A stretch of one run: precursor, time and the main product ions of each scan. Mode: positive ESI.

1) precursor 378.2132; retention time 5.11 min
97.101 = 432
99.072 = 838
101.136 = 264
109.098 = 90
113.058 = 426
115.068 = 508
123.157 = 438
131.105 = 100
137.157 = 158
141.144 = 310
155.188 = 167
156.984 = 535
159.162 = 112
231.203 = 106
248.223 = 362
265.244 = 82
289.220 = 135
315.311 = 88
318.166 = 275
320.374 = 225
321.282 = 133
322.234 = 265
332.380 = 113
342.395 = 144
343.259 = 247
359.405 = 425
360.323 = 871
361.226 = 999

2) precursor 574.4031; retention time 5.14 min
123.031 = 96
157.110 = 65
350.930 = 59
367.334 = 65
383.270 = 60
385.324 = 72
401.336 = 109
444.284 = 71
453.016 = 60
476.366 = 90
479.241 = 71
497.283 = 173
498.328 = 61
507.458 = 192
508.273 = 108
511.400 = 106
514.140 = 108
515.194 = 58
516.311 = 73
521.389 = 120
523.323 = 85
530.420 = 65
538.461 = 116
539.317 = 732
555.578 = 149
556.429 = 443
557.374 = 999
574.398 = 396

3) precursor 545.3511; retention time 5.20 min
171.179 = 96
226.178 = 75
227.265 = 193
249.036 = 137
269.250 = 69
315.223 = 81
323.111 = 75
327.065 = 68
355.223 = 93
387.386 = 73
422.160 = 83
423.433 = 70
443.380 = 110
449.380 = 127
453.497 = 88
457.380 = 236
459.328 = 72
468.786 = 68
469.492 = 93
482.508 = 94
485.268 = 195
487.434 = 68
489.223 = 113
509.170 = 66
527.409 = 652
528.362 = 586
536.308 = 999
536.953 = 170

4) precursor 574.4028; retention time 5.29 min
123.086 = 55
165.182 = 53
169.154 = 63
184.066 = 70
277.331 = 46
295.232 = 48
315.348 = 48
341.242 = 56
367.359 = 68
383.351 = 52
401.270 = 85
444.400 = 91
485.376 = 56
487.405 = 55
497.279 = 113
507.574 = 999
511.330 = 72
514.070 = 92
515.357 = 53
516.307 = 72
517.464 = 57
521.331 = 93
529.398 = 72
538.720 = 139
539.465 = 512
555.411 = 155
556.529 = 590
557.408 = 805

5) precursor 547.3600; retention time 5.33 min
99.028 = 439
100.993 = 606
112.014 = 436
133.086 = 999
187.020 = 543
187.871 = 493
190.981 = 559
282.932 = 618
376.405 = 472
378.722 = 489

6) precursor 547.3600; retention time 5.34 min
227.022 = 56
324.344 = 60
356.806 = 54
362.254 = 189
379.018 = 54
393.237 = 64
417.224 = 282
457.314 = 75
459.287 = 116
475.307 = 62
480.119 = 55
485.329 = 76
486.699 = 97
487.431 = 267
488.507 = 53
489.302 = 152
491.305 = 85
499.005 = 69
501.457 = 154
503.465 = 135
511.563 = 119
512.299 = 171
515.403 = 68
528.643 = 368
529.345 = 999
530.278 = 685
537.963 = 86
538.637 = 180

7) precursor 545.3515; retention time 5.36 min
179.132 = 83
230.170 = 125
244.310 = 73
255.165 = 81
277.864 = 76
283.146 = 63
297.104 = 65
300.352 = 298
317.161 = 93
356.260 = 83
363.273 = 71
368.852 = 124
399.450 = 81
409.681 = 119
445.037 = 107
469.311 = 158
478.144 = 290
478.796 = 349
485.302 = 319
487.229 = 161
501.264 = 92
503.429 = 62
509.386 = 78
510.444 = 129
527.397 = 158
528.385 = 175
536.227 = 999
536.988 = 612

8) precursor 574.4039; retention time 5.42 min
184.115 = 56
225.184 = 39
236.874 = 41
255.195 = 61
268.824 = 39
300.309 = 45
321.666 = 75
343.242 = 40
344.062 = 43
401.302 = 62
441.407 = 37
487.436 = 77
497.392 = 98
498.260 = 49
506.721 = 54
511.443 = 59
521.258 = 45
527.247 = 107
528.322 = 50
529.308 = 37
538.344 = 83
539.348 = 334
542.529 = 36
555.448 = 65
556.411 = 435
557.352 = 779
565.206 = 999
565.924 = 144

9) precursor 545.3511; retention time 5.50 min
124.107 = 71
215.206 = 91
254.249 = 82
267.326 = 88
268.270 = 114
273.302 = 999
283.200 = 83
295.259 = 76
307.280 = 131
329.242 = 109
341.294 = 75
371.252 = 119
399.477 = 72
413.260 = 224
415.195 = 120
439.510 = 105
445.113 = 169
447.144 = 84
456.495 = 96
463.287 = 144
471.231 = 100
478.414 = 104
485.299 = 183
501.254 = 118
509.278 = 96
522.840 = 73
527.460 = 423
528.277 = 322

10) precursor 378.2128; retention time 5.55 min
95.116 = 123
97.124 = 262
99.083 = 534
113.127 = 328
115.083 = 330
123.163 = 254
125.077 = 87
131.126 = 74
138.966 = 82
141.148 = 215
142.098 = 72
157.117 = 451
159.143 = 74
171.060 = 88
218.970 = 82
231.073 = 140
248.015 = 342
262.241 = 102
290.291 = 87
318.083 = 170
320.268 = 87
321.296 = 111
322.168 = 310
342.351 = 89
343.166 = 196
359.415 = 144
360.320 = 999
361.195 = 609

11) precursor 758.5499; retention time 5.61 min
272.224 = 999

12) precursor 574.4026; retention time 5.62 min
153.136 = 54
167.047 = 64
169.166 = 55
184.170 = 66
213.078 = 46
229.122 = 49
311.208 = 49
327.265 = 54
367.306 = 50
383.209 = 54
401.334 = 97
442.431 = 51
444.354 = 68
479.256 = 57
480.936 = 76
487.309 = 69
497.275 = 180
511.335 = 64
513.207 = 47
514.312 = 94
521.018 = 92
538.195 = 82
539.304 = 576
555.395 = 153
556.405 = 805
557.296 = 999
565.545 = 77
574.410 = 264

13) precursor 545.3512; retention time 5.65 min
184.185 = 22
272.260 = 711
273.273 = 999
274.301 = 178
281.152 = 29
319.265 = 28
355.337 = 26
415.193 = 28
444.755 = 100
469.168 = 54
509.437 = 35
527.418 = 122
528.255 = 76

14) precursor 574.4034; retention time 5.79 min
169.176 = 30
251.144 = 33
277.279 = 48
327.279 = 32
363.354 = 30
367.273 = 33
369.382 = 28
383.329 = 34
385.280 = 33
400.454 = 35
401.363 = 29
416.362 = 62
417.380 = 47
427.435 = 29
445.298 = 29
462.368 = 36
481.315 = 30
487.355 = 36
497.374 = 54
511.411 = 52
514.181 = 39
516.416 = 28
521.314 = 68
529.258 = 78
539.374 = 215
555.573 = 143
556.520 = 999
557.454 = 766

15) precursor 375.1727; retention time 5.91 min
263.048 = 458
319.111 = 999
375.173 = 608

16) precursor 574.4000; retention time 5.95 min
123.152 = 68
133.095 = 66
169.178 = 71
209.200 = 84
223.215 = 100
225.208 = 67
277.296 = 151
319.364 = 73
331.300 = 94
369.408 = 89
427.236 = 88
444.387 = 109
451.402 = 100
452.696 = 131
487.414 = 69
488.450 = 82
511.458 = 106
514.360 = 75
515.566 = 121
516.444 = 83
521.374 = 68
523.555 = 68
529.509 = 80
539.178 = 651
555.369 = 139
556.443 = 787
557.393 = 999
565.391 = 116

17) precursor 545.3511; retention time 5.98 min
167.165 = 85
183.991 = 304
184.983 = 200
186.216 = 90
211.109 = 64
246.243 = 110
247.278 = 110
267.276 = 67
278.347 = 102
328.387 = 83
345.183 = 148
367.425 = 94
372.211 = 208
425.318 = 70
429.416 = 251
432.676 = 115
433.459 = 217
441.121 = 123
457.369 = 99
467.401 = 65
471.260 = 121
489.279 = 62
509.172 = 126
519.183 = 91
526.353 = 685
527.394 = 999
528.407 = 418
531.301 = 73

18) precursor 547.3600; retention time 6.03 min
98.039 = 756
102.958 = 868
113.889 = 770
113.988 = 652
150.138 = 754
170.875 = 845
179.992 = 722
191.894 = 853
264.761 = 676
266.287 = 999
370.178 = 801
532.707 = 755

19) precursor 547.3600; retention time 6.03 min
221.223 = 40
291.170 = 31
345.384 = 30
363.312 = 48
375.263 = 37
387.258 = 35
417.440 = 103
433.388 = 30
447.388 = 49
451.532 = 52
452.518 = 39
459.475 = 102
465.469 = 30
485.440 = 63
486.808 = 63
487.510 = 118
488.381 = 83
489.367 = 46
502.314 = 34
503.365 = 88
511.842 = 77
515.460 = 111
516.529 = 62
528.646 = 141
529.497 = 527
530.405 = 321
538.285 = 114
547.361 = 999

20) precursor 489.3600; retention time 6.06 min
432.311 = 55
433.282 = 132
471.488 = 211
472.363 = 999

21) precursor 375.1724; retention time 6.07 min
263.048 = 543
264.052 = 45
319.111 = 999
320.114 = 111
375.174 = 658

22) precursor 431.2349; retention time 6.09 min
263.047 = 172
319.110 = 777
375.173 = 999

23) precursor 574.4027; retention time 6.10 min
211.175 = 50
215.112 = 64
311.156 = 59
361.178 = 41
398.342 = 42
401.349 = 43
405.863 = 39
428.411 = 44
431.216 = 51
441.331 = 38
445.293 = 76
458.670 = 101
466.947 = 51
473.086 = 139
481.104 = 999
481.976 = 201
487.321 = 190
497.402 = 50
513.535 = 41
515.201 = 79
529.242 = 59
537.650 = 64
539.463 = 402
555.554 = 80
556.526 = 210
557.354 = 520
564.765 = 40
565.523 = 63

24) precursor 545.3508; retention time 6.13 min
123.091 = 230
137.110 = 137
138.997 = 254
224.999 = 141
228.772 = 102
268.248 = 197
323.389 = 93
361.359 = 92
369.286 = 64
372.122 = 429
375.760 = 203
415.263 = 58
439.351 = 179
441.433 = 120
457.503 = 327
483.445 = 138
485.560 = 109
488.236 = 44
492.358 = 117
495.222 = 73
498.665 = 77
501.717 = 46
509.561 = 445
526.454 = 545
527.283 = 173
528.725 = 136
545.348 = 999

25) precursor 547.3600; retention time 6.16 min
195.208 = 24
295.159 = 42
303.155 = 41
345.320 = 53
356.237 = 42
363.172 = 32
374.327 = 29
387.258 = 31
391.379 = 35
403.404 = 40
441.371 = 24
443.206 = 29
452.392 = 48
459.324 = 55
485.396 = 42
487.350 = 134
488.300 = 41
489.270 = 34
501.556 = 23
502.574 = 25
503.444 = 52
511.455 = 93
512.252 = 58
528.626 = 76
529.491 = 334
530.346 = 180
538.714 = 58
547.363 = 999

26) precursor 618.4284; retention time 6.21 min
132.079 = 999
251.749 = 86
285.179 = 118
321.284 = 82
403.242 = 100
445.308 = 115
488.457 = 134
489.383 = 79
510.659 = 156
511.392 = 102
515.381 = 460
523.385 = 93
525.166 = 168
541.361 = 124
557.520 = 85
558.403 = 154
559.565 = 105
560.483 = 116
565.282 = 102
567.481 = 102
573.827 = 96
582.601 = 143
583.370 = 572
599.531 = 119
600.669 = 661
601.420 = 971
609.384 = 339
610.027 = 137

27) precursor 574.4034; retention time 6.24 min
155.137 = 57
277.214 = 89
297.118 = 56
327.273 = 56
359.395 = 67
383.087 = 62
444.205 = 76
445.408 = 92
467.395 = 103
468.348 = 64
469.292 = 55
471.281 = 324
472.732 = 80
481.045 = 928
481.952 = 152
497.329 = 96
502.215 = 58
507.507 = 158
511.367 = 87
514.405 = 96
516.375 = 101
521.208 = 90
538.695 = 119
539.416 = 386
555.467 = 169
556.438 = 440
557.372 = 999
564.994 = 90

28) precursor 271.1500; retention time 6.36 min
89.097 = 339
121.103 = 124
133.044 = 318
147.187 = 28
163.213 = 22
165.093 = 999
177.093 = 351
183.109 = 195
197.091 = 21
209.112 = 508
211.111 = 25
225.137 = 47
227.122 = 95
235.144 = 25
253.162 = 150

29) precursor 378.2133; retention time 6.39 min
97.064 = 451
99.045 = 441
101.067 = 235
111.107 = 177
113.026 = 211
115.109 = 299
123.078 = 236
125.152 = 112
137.128 = 75
141.032 = 234
142.062 = 98
157.085 = 434
165.096 = 100
171.086 = 106
191.178 = 82
231.124 = 122
248.178 = 300
250.257 = 81
289.222 = 102
301.220 = 98
315.166 = 79
317.225 = 85
318.175 = 254
342.167 = 203
343.130 = 195
360.263 = 999
361.256 = 749
378.214 = 396

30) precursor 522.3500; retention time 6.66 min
184.043 = 988
185.048 = 380
186.072 = 237
502.417 = 47
503.441 = 371
504.358 = 999
505.042 = 47

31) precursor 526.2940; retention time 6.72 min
181.043 = 33
311.262 = 19
385.280 = 292
467.282 = 33
482.295 = 17
483.261 = 14
508.309 = 639
509.311 = 31
526.298 = 999

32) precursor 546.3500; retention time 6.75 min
184.093 = 243
185.064 = 72
526.527 = 21
527.404 = 999
528.356 = 383
529.367 = 73

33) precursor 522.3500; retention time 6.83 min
104.107 = 401
105.110 = 131
184.074 = 999
185.077 = 360
186.078 = 220
503.335 = 25
504.337 = 84
522.347 = 153

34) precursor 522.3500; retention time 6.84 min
184.061 = 299
185.058 = 122
186.051 = 61
502.354 = 35
503.415 = 639
504.351 = 999

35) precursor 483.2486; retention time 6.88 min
104.107 = 393
146.982 = 224
184.074 = 999
185.078 = 48
299.259 = 31
337.275 = 112
439.223 = 31
464.315 = 110
483.250 = 900

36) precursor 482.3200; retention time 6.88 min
104.107 = 106
184.064 = 272
359.349 = 20
464.330 = 999
465.300 = 32

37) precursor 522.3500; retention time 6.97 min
104.107 = 431
105.110 = 148
184.074 = 999
185.077 = 416
186.078 = 291
504.337 = 104
522.347 = 284

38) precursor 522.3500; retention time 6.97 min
184.055 = 205
185.085 = 87
186.105 = 54
502.470 = 39
503.423 = 276
504.364 = 999

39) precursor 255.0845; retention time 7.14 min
96.931 = 48
109.122 = 25
123.159 = 110
125.098 = 29
129.153 = 30
131.138 = 25
135.159 = 23
139.130 = 44
143.158 = 25
149.153 = 28
150.129 = 36
163.213 = 28
167.209 = 158
169.123 = 27
183.053 = 38
184.150 = 35
191.174 = 35
195.089 = 660
197.127 = 47
199.157 = 57
209.093 = 408
213.057 = 513
219.213 = 257
220.251 = 54
223.160 = 37
227.141 = 44
237.186 = 999
238.161 = 40

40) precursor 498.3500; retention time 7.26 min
184.059 = 999
185.071 = 333
186.037 = 154
478.335 = 33
479.340 = 899
480.331 = 838
481.396 = 23

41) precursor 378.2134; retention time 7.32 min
95.113 = 102
97.090 = 296
101.139 = 246
109.145 = 106
111.029 = 158
113.053 = 275
115.150 = 402
123.039 = 259
125.109 = 115
141.148 = 224
142.171 = 108
155.075 = 111
157.046 = 485
195.156 = 155
196.214 = 142
231.144 = 113
248.162 = 319
289.313 = 107
290.232 = 145
301.140 = 100
317.386 = 124
318.218 = 187
320.272 = 133
342.260 = 100
343.183 = 359
359.394 = 403
360.335 = 999
361.226 = 928

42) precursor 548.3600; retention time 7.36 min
104.107 = 349
105.110 = 107
184.074 = 999
185.078 = 297
186.078 = 157
258.159 = 20
271.784 = 21
524.806 = 20
529.347 = 57
530.351 = 99
530.421 = 23
530.531 = 85
548.357 = 450

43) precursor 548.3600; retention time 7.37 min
184.086 = 324
185.069 = 94
186.085 = 23
485.439 = 21
488.387 = 22
511.749 = 22
513.335 = 32
529.451 = 999
530.444 = 745
531.352 = 80

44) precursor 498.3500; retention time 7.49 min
184.144 = 267
185.114 = 81
479.396 = 999
480.237 = 185

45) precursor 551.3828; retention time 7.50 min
146.982 = 999
345.328 = 21
346.335 = 541
368.316 = 57
491.303 = 30
492.309 = 967
551.384 = 194

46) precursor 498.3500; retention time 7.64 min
104.112 = 76
105.118 = 31
184.099 = 316
185.082 = 101
186.074 = 32
478.523 = 33
479.441 = 999
480.396 = 532

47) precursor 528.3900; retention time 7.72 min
104.107 = 407
184.074 = 999
345.328 = 23
510.384 = 99
528.394 = 364

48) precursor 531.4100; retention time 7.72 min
104.107 = 390
105.110 = 109
184.074 = 999
185.077 = 336
186.078 = 187
512.393 = 72
513.396 = 75

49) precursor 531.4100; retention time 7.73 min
184.061 = 240
185.092 = 69
511.619 = 22
512.448 = 999
513.420 = 358

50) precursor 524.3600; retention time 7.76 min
184.070 = 301
185.041 = 98
186.087 = 36
504.410 = 35
505.377 = 999
506.353 = 647

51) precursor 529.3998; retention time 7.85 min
184.070 = 347
185.062 = 51
511.419 = 616
512.395 = 999
513.013 = 27

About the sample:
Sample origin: Homo sapiens
Mass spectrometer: LTQ Velos ETD
Study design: Plasma lipidomics (LC-MS/MS) and metabolomics of patients with undiagnosed diseases and their family members, compared with a reference population of healthy individuals. Runs include blanks and NIST plasma and pooled QC samples across batches.
Run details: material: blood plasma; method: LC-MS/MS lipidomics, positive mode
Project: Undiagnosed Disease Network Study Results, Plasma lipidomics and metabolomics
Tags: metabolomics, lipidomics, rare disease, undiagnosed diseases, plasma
